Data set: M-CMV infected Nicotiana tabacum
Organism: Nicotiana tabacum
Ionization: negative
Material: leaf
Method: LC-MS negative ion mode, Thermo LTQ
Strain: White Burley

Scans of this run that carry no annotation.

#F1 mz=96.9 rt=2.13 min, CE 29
96.7;100
52.8;3

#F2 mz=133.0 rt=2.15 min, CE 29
132.8;100
114.8;2

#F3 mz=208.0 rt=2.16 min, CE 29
164.0;100
120.0;20
120.9;9
146.0;8
190.0;6
119.0;5
144.9;5
189.1;3
163.1;3
165.0;2
208.1;2
191.1;2
147.0;1
176.9;1

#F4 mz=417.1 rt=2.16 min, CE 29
208.0;100
206.9;3

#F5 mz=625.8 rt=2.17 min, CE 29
415.3;100
416.4;50
414.3;22
417.4;9
608.6;5
395.2;4
180.8;4
254.0;3
208.2;3
362.3;2
207.6;2
581.5;2
606.2;2
536.2;2
372.5;2
525.4;2
580.4;2
550.3;1
462.4;1
491.5;1
593.2;1
584.7;1
487.7;1

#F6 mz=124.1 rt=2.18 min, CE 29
61.7;100
79.9;47
79.2;29
123.9;19
104.9;10
104.0;3
59.9;2
105.9;1
92.8;1
93.8;1

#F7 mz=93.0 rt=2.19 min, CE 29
92.8;100
64.0;1
60.0;1

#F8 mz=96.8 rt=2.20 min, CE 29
96.7;100
52.8;3

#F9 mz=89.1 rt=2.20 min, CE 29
58.9;100

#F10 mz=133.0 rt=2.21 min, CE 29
132.9;100
114.9;2

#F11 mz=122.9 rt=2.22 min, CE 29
122.7;100
103.9;8
77.7;7
59.7;5
104.8;4
108.0;2
109.0;1
102.9;1

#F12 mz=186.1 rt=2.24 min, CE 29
166.9;100
167.9;51
125.1;49
147.1;43
147.9;41
141.0;39
123.9;35
91.8;26
165.8;18
92.7;18
90.9;17
134.9;16
115.9;16
145.8;15
122.9;15
121.9;14
116.7;10
168.9;8
155.0;8
88.8;8
149.0;8
89.8;7
135.9;7
142.0;7
164.8;6
186.1;6
114.9;6
93.8;5
139.9;5
110.8;4
156.1;4
111.5;4
101.0;4
133.9;4
136.8;3
143.1;3

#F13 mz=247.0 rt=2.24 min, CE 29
173.0;100
110.9;42
174.0;8
111.9;3
154.8;2
203.0;1

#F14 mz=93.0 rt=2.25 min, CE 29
92.7;100
59.9;1

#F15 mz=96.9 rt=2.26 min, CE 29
96.8;100
52.7;2

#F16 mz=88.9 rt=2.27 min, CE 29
88.8;100
76.9;1

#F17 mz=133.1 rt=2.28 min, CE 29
132.9;100
114.9;1

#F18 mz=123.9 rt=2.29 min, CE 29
61.7;100
79.6;77
123.8;22
104.9;5
103.8;2
78.3;2
59.7;1
91.9;1

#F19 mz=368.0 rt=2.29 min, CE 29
179.0;100
350.1;71
250.2;7
161.0;5
251.0;4
345.3;3
193.0;3
112.9;3
142.9;3
119.0;2
341.3;2
322.9;2
353.7;2
339.9;2
267.2;1
359.0;1
351.3;1
357.8;1
278.0;1
343.1;1
278.9;1
148.8;1
306.1;1
348.7;1

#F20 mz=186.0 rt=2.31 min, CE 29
166.9;100
125.0;77
167.9;61
147.1;48
123.9;46
140.9;45
148.0;37
165.9;33
122.9;25
91.9;20
115.6;20
186.0;18
92.9;17
148.8;16
134.5;16
90.8;13
141.9;10
168.9;10
121.8;10
155.0;9
142.9;9
146.2;7
89.9;6
135.9;6
111.3;5
88.9;5
116.8;5
164.9;4
170.9;4
104.8;3
153.9;3
110.3;3
158.7;3
153.1;3
102.8;3
114.6;3

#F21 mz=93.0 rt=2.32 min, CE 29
92.7;100
91.8;13

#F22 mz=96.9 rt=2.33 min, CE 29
96.7;100
52.6;2
51.0;1

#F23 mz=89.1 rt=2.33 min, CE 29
75.9;100

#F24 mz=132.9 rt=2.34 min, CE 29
132.9;100
114.8;1
88.9;1

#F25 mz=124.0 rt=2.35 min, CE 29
61.7;100
79.7;67
123.9;17
79.1;15
104.7;6
103.8;3
91.9;1
59.9;1
92.9;1

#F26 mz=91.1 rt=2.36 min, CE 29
90.7;100
70.9;1

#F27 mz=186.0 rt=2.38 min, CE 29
166.9;100
167.9;46
148.0;39
146.9;36
125.0;35
165.8;32
124.0;28
140.9;28
91.8;22
90.9;18
115.9;16
92.8;15
122.9;15
149.0;12
154.0;12
146.2;11
121.8;10
141.9;9
116.9;7
154.9;7
89.9;6
134.9;6
114.9;6
168.9;6
111.0;6
186.1;5
170.9;5
135.8;5
88.9;5
120.9;5
143.0;4
127.8;4
93.9;4
158.0;3
156.9;3
136.8;3

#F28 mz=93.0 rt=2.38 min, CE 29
92.8;100
74.0;1
72.9;1
62.0;1

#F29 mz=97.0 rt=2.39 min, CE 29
96.6;100
52.8;2
51.1;1

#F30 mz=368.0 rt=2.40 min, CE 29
350.2;100
178.9;7
348.6;2
323.2;1

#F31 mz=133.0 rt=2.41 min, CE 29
133.0;100
114.8;2
88.9;1

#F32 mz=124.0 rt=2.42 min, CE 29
61.7;100
79.7;66
123.9;18
78.9;16
104.9;6
103.7;3
92.8;2
59.8;1
91.9;1

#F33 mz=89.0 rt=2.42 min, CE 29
88.8;100
75.9;1

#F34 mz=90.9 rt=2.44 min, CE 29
90.8;100
76.9;1

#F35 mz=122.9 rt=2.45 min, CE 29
122.9;100
77.8;11
105.0;6
103.9;5
59.8;4
59.0;3
93.9;3

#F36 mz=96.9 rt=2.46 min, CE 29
96.7;100
52.7;2

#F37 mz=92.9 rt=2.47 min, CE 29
92.7;100
91.7;12

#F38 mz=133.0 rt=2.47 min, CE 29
132.9;100
114.8;2

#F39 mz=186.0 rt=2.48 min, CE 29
166.9;100
125.0;62
167.8;58
140.9;43
147.9;41
123.9;39
147.0;39
165.9;35
91.9;28
115.9;19
121.8;19
149.0;18
122.8;16
90.8;16
102.9;15
117.0;15
145.7;15
92.9;15
89.9;12
186.0;11
155.1;10
114.8;9
142.9;9
141.9;7
133.9;6
169.1;6
128.9;6
154.0;6
157.5;6
126.9;5
134.8;5
111.7;4
70.7;4
120.9;4
125.9;4
164.9;4

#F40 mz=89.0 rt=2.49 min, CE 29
88.8;100
70.9;1
75.9;1
